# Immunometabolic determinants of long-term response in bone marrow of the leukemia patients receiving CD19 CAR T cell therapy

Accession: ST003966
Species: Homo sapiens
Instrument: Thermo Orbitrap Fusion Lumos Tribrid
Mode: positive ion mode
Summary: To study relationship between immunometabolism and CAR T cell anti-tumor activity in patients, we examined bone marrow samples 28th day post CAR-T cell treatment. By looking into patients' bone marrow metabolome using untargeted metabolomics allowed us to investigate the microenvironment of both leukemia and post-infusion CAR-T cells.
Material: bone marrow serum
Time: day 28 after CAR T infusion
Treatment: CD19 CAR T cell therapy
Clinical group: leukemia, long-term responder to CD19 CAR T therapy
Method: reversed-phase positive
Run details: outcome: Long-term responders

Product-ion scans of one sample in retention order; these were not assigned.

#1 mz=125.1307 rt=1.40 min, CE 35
(55.9435,9),(60.0856,9),(61.0916,100),(62.0884,11)

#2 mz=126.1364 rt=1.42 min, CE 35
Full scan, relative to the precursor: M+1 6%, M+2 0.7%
(42.0416,14),(44.0462,7),(48.0744,11),(49.0585,4),(58.0697,6),(60.0743,10),(60.0856,2),(61.0917,30),(62.0885,100),(65.0866,12),(126.1360,20)

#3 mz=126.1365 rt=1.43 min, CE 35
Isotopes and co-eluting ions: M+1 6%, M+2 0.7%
(43.0177,100),(63.0919,92),(115.1504,44),(115.9153,45)

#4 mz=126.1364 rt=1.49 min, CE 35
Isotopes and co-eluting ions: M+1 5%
(42.0416,12),(44.0462,5),(48.0743,9),(49.0584,5),(56.9645,3),(58.0696,4),(60.0743,10),(61.0916,29),(62.0884,100),(65.0865,12),(69.0332,3),(80.0491,4),(84.9594,5),(126.1361,12)

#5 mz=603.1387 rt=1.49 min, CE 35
(317.0222,16),(329.0221,10),(331.0376,12),(388.0959,11),(402.1113,11),(403.1430,30),(427.1429,13),(429.1221,27),(441.1585,20),(453.1584,100),(454.1584,10),(471.1689,14),(489.1796,11),(603.1387,35)

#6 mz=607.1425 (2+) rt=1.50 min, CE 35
(178.2873,10),(432.1228,5),(455.1596,9),(456.1597,17),(457.1628,18),(458.1630,16),(459.1657,4),(475.1733,4),(588.1282,5),(589.1329,7),(590.1322,6),(605.1401,8),(607.1422,100),(609.1463,5)

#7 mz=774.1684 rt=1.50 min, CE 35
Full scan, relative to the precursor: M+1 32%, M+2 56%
(406.1444,15),(432.1235,21),(444.1596,14),(454.1583,12),(455.1598,14),(456.1599,91),(458.1626,10),(474.1704,17),(492.1804,13),(588.1299,9),(605.1394,13),(605.6404,18),(606.1400,100),(606.6421,9)

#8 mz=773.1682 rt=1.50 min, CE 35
(405.1440,20),(431.1235,23),(443.1597,21),(453.1581,13),(454.1578,27),(455.1597,100),(456.1603,22),(473.1703,14),(491.1810,15),(604.1387,13),(604.6385,13),(605.1395,87),(605.6401,10),(606.1404,12)

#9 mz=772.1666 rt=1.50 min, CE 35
(404.1420,16),(414.1269,9),(428.1423,12),(430.1217,22),(442.1582,16),(453.1579,16),(454.1582,100),(472.1684,15),(490.1787,11),(516.1574,7),(560.1471,8),(586.1283,9),(604.1381,93),(604.6386,11)

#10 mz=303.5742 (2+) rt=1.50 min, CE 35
(202.5678,45),(203.0755,40),(203.5757,60),(208.0678,39),(208.5678,64),(216.0835,56),(216.5835,100),(222.5837,79),(228.0836,56),(228.5837,89),(231.5889,39),(244.5785,50),(259.5838,36),(303.5740,36)

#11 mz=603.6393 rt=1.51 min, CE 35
(332.0379,16),(334.0512,17),(389.0956,18),(403.1104,15),(403.1419,20),(404.1424,41),(427.3837,16),(429.1232,20),(430.1213,30),(442.1578,29),(445.1548,17),(453.1581,90),(454.1579,100),(471.1702,15)

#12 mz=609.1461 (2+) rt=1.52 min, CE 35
(178.2896,68),(206.0436,6),(245.1701,7),(409.1512,6),(434.1245,8),(447.1642,7),(458.1614,11),(459.1648,37),(477.1753,12),(495.1865,12),(591.1342,15),(609.1447,100),(798.8965,6),(1174.9126,7)

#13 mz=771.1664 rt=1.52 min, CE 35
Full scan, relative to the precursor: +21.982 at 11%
(90.1151,15),(109.8995,16),(142.8796,15),(154.8584,15),(173.8951,15),(392.6981,14),(429.1220,21),(441.1613,17),(453.1585,100),(470.3425,16),(471.1702,17),(603.1396,85),(639.6746,18),(723.5646,14)

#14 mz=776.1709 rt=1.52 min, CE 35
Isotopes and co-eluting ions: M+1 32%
(162.9404,18),(207.8932,16),(230.2577,18),(250.8927,18),(330.6654,16),(369.7128,17),(379.0834,23),(434.1263,28),(446.1610,24),(458.1632,100),(502.2702,16),(608.1423,83),(618.2294,16),(657.4832,15)

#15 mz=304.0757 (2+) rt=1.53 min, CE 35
(202.5678,48),(203.5756,57),(204.5771,54),(208.5679,82),(209.5690,50),(216.5834,99),(217.5851,95),(222.5838,100),(223.5849,73),(228.5836,98),(229.5850,86),(259.5837,48),(281.5787,46),(282.5799,49)

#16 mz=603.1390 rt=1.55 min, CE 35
(78.0070,12),(126.8547,13),(315.0037,13),(317.0216,20),(376.0944,16),(403.1430,28),(429.1212,33),(445.1497,14),(453.1584,100),(471.1703,17),(489.1779,19),(603.1387,50)

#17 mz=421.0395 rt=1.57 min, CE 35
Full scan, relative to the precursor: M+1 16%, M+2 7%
(116.9660,19),(160.0162,7),(161.0225,59),(185.9956,22),(187.0018,100),(187.0381,20),(214.9967,31),(233.0071,20),(258.9865,14),(259.0227,24),(276.9970,8),(277.0334,12),(287.0178,31),(305.0282,7)

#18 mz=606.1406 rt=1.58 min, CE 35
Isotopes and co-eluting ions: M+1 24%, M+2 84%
(320.0230,12),(348.0547,9),(373.0880,13),(379.0974,11),(385.0849,9),(405.1130,17),(406.1449,25),(430.1433,15),(432.1236,27),(444.1599,27),(448.1547,9),(456.1602,100),(474.1692,13),(606.1396,37)

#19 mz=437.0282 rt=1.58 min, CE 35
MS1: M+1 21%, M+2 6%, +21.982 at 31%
(116.9659,78),(134.9996,26),(161.0224,100),(162.0287,30),(185.9955,66),(187.0017,68),(205.0789,26),(230.0520,26),(231.0583,24),(233.0740,55),(241.0233,55),(249.0689,26),(255.0250,23),(277.0637,43)

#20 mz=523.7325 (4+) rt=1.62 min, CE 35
(110.0710,24),(181.0606,16),(217.0816,58),(245.0765,44),(519.4792,11),(519.7303,10),(523.7314,17),(592.9374,39),(593.2715,44),(593.6053,30),(616.6160,77),(616.9502,100),(617.2845,60),(617.6182,20)

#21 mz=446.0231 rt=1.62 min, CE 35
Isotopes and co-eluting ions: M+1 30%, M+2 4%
(87.9905,21),(106.0010,32),(133.9627,12),(134.9703,7),(149.9908,29),(150.0242,9),(151.9732,14),(152.0065,9),(170.0170,9),(177.9860,5),(195.9963,6),(205.9805,77),(222.0421,6),(223.9913,100)

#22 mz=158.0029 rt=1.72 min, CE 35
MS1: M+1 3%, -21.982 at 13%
(43.0177,4),(54.9467,4),(56.9646,4),(60.9862,24),(78.9967,100),(80.9448,21),(95.0852,4),(97.0073,99),(98.9553,7),(106.9916,57),(111.9678,4),(116.9659,12),(125.0021,26),(139.9815,4)

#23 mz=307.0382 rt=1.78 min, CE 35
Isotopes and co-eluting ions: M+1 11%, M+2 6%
(57.0302,14),(58.0364,46),(80.9447,14),(98.9552,16),(116.9657,49),(153.9721,33),(154.9783,68),(155.9845,67),(171.9825,50),(172.9888,97),(173.9951,100),(201.9898,18),(202.9962,93),(213.0138,15)

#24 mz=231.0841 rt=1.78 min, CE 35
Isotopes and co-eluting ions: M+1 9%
(55.9342,9),(57.0302,7),(58.0364,100),(76.0470,6),(80.9448,12),(96.9606,7),(98.9552,9),(104.0419,6),(114.9710,8),(116.9658,22),(155.9848,7),(173.9951,5),(201.9896,8),(231.0834,22)

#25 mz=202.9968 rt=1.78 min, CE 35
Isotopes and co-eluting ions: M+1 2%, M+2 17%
(56.0239,29),(56.9646,6),(57.0301,58),(58.0364,31),(80.9447,91),(98.9552,31),(108.0221,4),(116.9658,100),(153.9717,9),(154.9783,15),(155.9848,4),(171.9825,16),(172.9888,34),(173.9953,10)

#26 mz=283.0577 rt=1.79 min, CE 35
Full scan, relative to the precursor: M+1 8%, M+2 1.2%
(56.9646,81),(89.0595,6),(113.9939,47),(116.9659,6),(132.0045,29),(150.0152,7),(158.9931,6),(159.9994,23),(161.0056,27),(177.0040,9),(178.0101,31),(179.0163,100),(196.0207,5),(197.0269,30)

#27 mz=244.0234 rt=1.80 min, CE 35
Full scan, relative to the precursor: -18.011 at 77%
(57.0302,34),(58.0365,34),(80.9447,97),(98.9553,44),(116.9658,100),(139.9818,40),(153.9720,22),(154.9783,47),(155.9846,36),(171.9826,29),(172.9889,74),(173.9953,50),(197.0112,15),(202.9964,31)

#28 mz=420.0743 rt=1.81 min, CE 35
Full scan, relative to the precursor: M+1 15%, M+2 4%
(101.9729,7),(120.9897,15),(147.9783,7),(148.9846,74),(149.9908,16),(164.9795,17),(166.9951,8),(182.9901,11),(193.9805,4),(210.9848,6),(211.9912,100),(230.0020,10),(316.0326,13),(334.0432,6)

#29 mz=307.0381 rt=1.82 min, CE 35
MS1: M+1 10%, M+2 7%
(58.0365,63),(80.9449,28),(116.9659,54),(117.9659,63),(133.0310,33),(134.0373,44),(171.9826,36),(172.9893,66),(173.9885,76),(173.9958,44),(174.9953,79),(181.0493,30),(202.9969,29),(203.9973,100)

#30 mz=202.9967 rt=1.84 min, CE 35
(55.0541,2),(55.9342,3),(56.0239,18),(57.0302,36),(58.0364,18),(64.9500,2),(80.9448,58),(98.9552,13),(102.0910,5),(116.9658,100),(134.9768,3),(171.9826,24),(172.9888,33),(173.9952,14)
